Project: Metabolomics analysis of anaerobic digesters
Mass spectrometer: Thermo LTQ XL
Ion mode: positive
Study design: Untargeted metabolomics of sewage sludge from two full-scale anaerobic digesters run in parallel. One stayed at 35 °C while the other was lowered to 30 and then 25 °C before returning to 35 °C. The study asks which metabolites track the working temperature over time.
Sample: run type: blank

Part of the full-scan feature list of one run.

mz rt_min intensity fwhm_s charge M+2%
391.224 12.73 4.5e3 9 - -
124.095 12.75 9.7e3 7 - -
243.287 12.75 9.2e3 6 - -
199.180 12.75 7.1e3 9 - -
82.052 12.75 6.9e3 26 - -
177.142 12.75 5.6e3 14 - -
165.109 12.76 2.8e4 6 - -
74.096 12.78 1.4e5 38 - -
207.159 12.78 7.2e3 20 - -
503.376 12.79 6.3e3 36 - -
330.336 12.79 5.5e3 6 - -
60.044 12.81 2.1e5 9 - -
204.141 12.81 9.5e3 13 - -
163.132 12.84 6.0e3 9 - -
73.076 12.84 6.0e3 12 - -
64.015 12.86 2.9e5 15 - -
165.109 12.86 3.3e4 6 1 -
287.117 12.87 5.7e4 24 1 -
568.331 12.89 6.0e3 9 - -
459.350 12.89 5.6e3 8 - -
60.044 12.90 2.0e5 10 - -
199.189 12.90 5.1e3 8 - -
98.975 12.90 4.8e3 8 - -
241.049 12.90 4.5e3 6 - -
164.106 12.92 1.5e4 5 - -
164.106 12.92 1.2e4 9 - -
98.918 12.92 6.2e3 7 - -
123.940 12.92 5.7e3 13 - -
64.015 12.95 2.7e5 6 - -
213.934 12.95 6.0e3 18 - -
199.180 12.95 5.5e3 12 - -
114.091 12.98 9.1e3 12 - -
96.922 12.99 1.2e4 8 - -
151.096 12.99 5.4e3 18 - -
590.425 13.01 6.9e3 13 - -
496.420 13.01 5.9e3 16 - -
95.060 13.01 5.4e3 21 - -
407.206 13.01 4.9e3 21 - -
64.015 13.02 3.0e5 6 - -
118.086 13.02 6.1e4 117 - -
170.128 13.02 3.9e4 96 - -
411.321 13.02 7.2e3 22 - -
104.992 13.04 2.5e4 41 - -
546.399 13.04 1.3e4 64 - -
459.307 13.04 7.0e3 30 - -
297.991 13.07 6.1e3 22 - -
256.973 13.07 5.7e3 31 - -
287.116 13.09 5.3e4 10 - -
59.062 13.09 1.1e4 11 - -
104.107 13.09 9.1e3 86 - -
98.918 13.09 5.0e3 11 - -
64.015 13.10 3.2e5 5 - -
164.107 13.10 2.2e4 4 - -
286.107 13.10 9.7e3 16 - -
155.154 13.10 5.7e3 27 - -
96.921 13.12 1.8e4 31 - -
56.049 13.12 7.0e3 38 - -
122.964 13.12 6.9e3 49 - -
262.981 13.12 5.3e3 13 - -
139.991 13.12 5.2e3 24 - -
286.119 13.13 1.9e4 7 - -
60.057 13.13 1.0e4 8 - -
114.893 13.13 8.8e3 17 - -
182.031 13.13 7.4e3 21 - -
399.999 13.13 7.0e3 16 - -
384.081 13.13 5.4e3 5 - -
243.288 13.13 5.3e3 5 - -
164.105 13.15 1.0e4 6 - -
105.042 13.18 8.7e3 27 - -
201.026 13.18 6.9e3 7 - -
547.402 13.18 4.8e3 12 - -
60.349 13.18 4.7e3 27 - -
207.159 13.19 6.0e3 18 - -
67.029 13.19 5.6e3 42 - -
568.332 13.21 7.1e3 17 - -
82.052 13.21 6.5e3 18 - -
64.015 13.22 3.0e5 8 1 -
199.180 13.22 8.3e3 41 - -
480.279 13.24 8.1e3 16 - -
79.029 13.24 7.3e3 24 - -
277.104 13.25 6.8e3 44 - -
489.318 13.25 5.7e3 9 - -
64.015 13.28 3.3e5 4 - -
158.012 13.28 1.1e4 13 - -
83.060 13.28 1.1e4 10 - -
325.072 13.30 1.2e4 20 - -
286.107 13.30 1.1e4 13 - -
98.919 13.30 8.6e3 7 - -
139.914 13.30 8.2e3 26 - -
482.405 13.30 7.8e3 24 - -
165.109 13.31 3.5e4 5 - -
59.063 13.31 5.3e3 9 - -
306.264 13.33 9.1e3 14 - -
124.095 13.33 8.8e3 8 - -
182.031 13.33 7.3e3 12 - -
67.029 13.34 6.2e3 14 - -
98.975 13.36 1.0e4 21 - -
297.991 13.36 8.9e3 21 - -
82.052 13.36 7.3e3 6 - -
287.117 13.37 6.6e4 22 1 -
165.109 13.37 4.4e4 5 - -
95.024 13.37 6.1e3 43 - -
435.252 13.39 1.2e4 8 - -
105.042 13.39 1.1e4 32 - -
218.033 13.39 7.6e3 46 - -
82.970 13.39 6.6e3 35 - -
151.096 13.39 6.2e3 26 - -
64.015 13.40 3.2e5 9 1 -
382.028 13.40 8.8e3 19 - -
326.066 13.42 1.0e4 61 - -
77.071 13.42 6.7e3 26 - -
233.078 13.42 5.1e3 10 - -
104.992 13.43 3.1e4 25 - -
114.091 13.43 1.1e4 5 - -
268.102 13.43 8.2e3 21 - -
146.093 13.45 1.1e4 7 - -
378.321 13.45 9.4e3 24 - -
309.097 13.45 7.9e3 8 - -
177.142 13.45 6.8e3 13 - -
144.981 13.45 5.2e3 10 - -
384.082 13.45 4.4e3 10 - -
81.044 13.48 1.3e4 8 - -
568.331 13.48 5.9e3 5 - -
164.080 13.48 4.7e3 12 - -
140.001 13.50 1.0e5 203 - -
438.379 13.50 6.9e3 29 - -
480.280 13.50 5.1e3 5 - -
64.015 13.51 3.0e5 5 - -
74.096 13.51 1.1e5 15 - -
165.109 13.51 4.4e4 6 - -
56.049 13.51 7.5e3 27 - -
503.377 13.51 5.7e3 14 - -
172.974 13.53 4.6e3 9 - -
101.071 13.54 1.4e5 61 - -
459.349 13.54 4.6e3 7 - -
391.224 13.54 4.5e3 11 - -
114.892 13.56 1.4e4 30 - -
325.072 13.56 1.3e4 35 - -
267.172 13.56 7.7e3 14 - -
122.964 13.56 6.8e3 14 - -
407.206 13.56 4.5e3 12 - -
268.097 13.57 1.5e4 7 - -
459.308 13.57 8.3e3 20 - -
164.103 13.59 7.2e3 28 - -
102.074 13.59 5.5e3 29 - -
136.940 13.60 2.6e5 69 - -
60.044 13.60 2.2e5 6 - -
120.966 13.60 1.2e5 74 - -
546.399 13.60 1.4e4 31 - -
82.052 13.60 6.3e3 16 - -
526.430 13.60 5.4e3 19 - -
300.132 13.60 4.9e3 5 - -
192.141 13.62 3.6e4 38 - -
60.044 13.63 2.0e5 6 - -
165.109 13.63 4.4e4 5 - -
104.107 13.63 9.0e3 4 - -
109.076 13.63 6.7e3 12 - -
362.025 13.63 5.7e3 16 - -
79.029 13.63 5.5e3 6 - -
82.970 13.63 5.1e3 7 - -
151.096 13.65 5.2e3 10 - -
59.066 13.65 5.2e3 6 - -
59.059 13.68 3.3e4 6 - -
288.117 13.68 9.3e3 32 - -
309.099 13.68 5.7e3 6 - -
286.122 13.69 7.6e3 8 - -
213.934 13.69 7.1e3 68 - -
81.044 13.69 5.0e3 9 - -
365.157 13.69 4.9e3 6 - -
286.120 13.72 1.2e4 35 - -
124.095 13.72 1.0e4 10 - -
286.106 13.72 9.9e3 39 - -
146.094 13.74 1.1e4 10 - -
568.331 13.75 8.4e3 17 - -
165.109 13.77 4.7e4 9 - -
164.114 13.77 1.4e4 5 - -
507.328 13.77 8.6e3 28 - -
95.060 13.77 7.9e3 16 - -
164.115 13.77 7.1e3 4 - -
95.024 13.77 7.1e3 50 - -
240.999 13.77 6.8e3 5 - -
480.279 13.77 5.5e3 13 - -
164.171 13.77 5.3e3 22 - -
83.060 13.78 1.1e4 11 - -
139.914 13.78 7.5e3 46 - -
321.131 13.78 7.2e3 43 - -
207.159 13.78 6.8e3 19 - -
300.132 13.78 5.0e3 15 - -
60.044 13.80 2.2e5 8 - -
251.185 13.80 6.2e3 5 - -
144.982 13.80 5.5e3 11 - -
503.377 13.83 6.3e3 6 - -
114.091 13.85 7.6e3 5 - -
218.033 13.85 7.5e3 34 - -
524.305 13.85 7.0e3 14 - -
166.113 13.85 4.6e3 6 - -
391.224 13.86 7.0e3 12 - -
262.981 13.86 4.8e3 14 - -
309.098 13.86 4.5e3 11 - -
64.015 13.88 2.9e5 8 - -
